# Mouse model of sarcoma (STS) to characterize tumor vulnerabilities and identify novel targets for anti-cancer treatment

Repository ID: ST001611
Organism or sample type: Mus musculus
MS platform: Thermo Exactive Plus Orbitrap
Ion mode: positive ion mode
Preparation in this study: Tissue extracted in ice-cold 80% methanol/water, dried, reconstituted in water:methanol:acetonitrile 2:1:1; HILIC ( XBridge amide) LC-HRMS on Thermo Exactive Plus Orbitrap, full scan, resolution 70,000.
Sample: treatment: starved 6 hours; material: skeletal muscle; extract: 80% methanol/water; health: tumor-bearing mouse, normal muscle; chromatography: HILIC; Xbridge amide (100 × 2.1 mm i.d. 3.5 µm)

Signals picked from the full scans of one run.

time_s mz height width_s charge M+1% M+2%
645 621.459 1.8e4 17 - - -
650 175.112 1.3e5 22 - - -
650 175.095 2.3e4 9 - - -
651 357.225 1.9e4 19 - - -
654 175.113 8.9e4 13 - - -
656 118.082 3.2e4 32 - - -
660 298.188 5.0e4 20 - - -
668 143.036 4.0e5 107 - - -
672 206.152 6.6e4 19 2 29 -
677 118.082 3.0e4 70 - - -
680 118.083 3.1e4 65 - - -
680 142.031 2.5e4 20 - - -
682 143.036 4.1e5 42 - - -
693 144.982 1.6e5 16 1 4 44
693 121.966 5.4e4 13 - - -
693 123.965 2.1e4 14 - - -
694 142.030 2.0e4 13 - - -
694 103.956 2.0e4 16 - - -
696 142.134 9.7e4 46 - - -
715 142.029 2.3e4 30 - - -
729 143.036 4.5e5 9 - - -
737 114.066 1.8e5 22 - - -
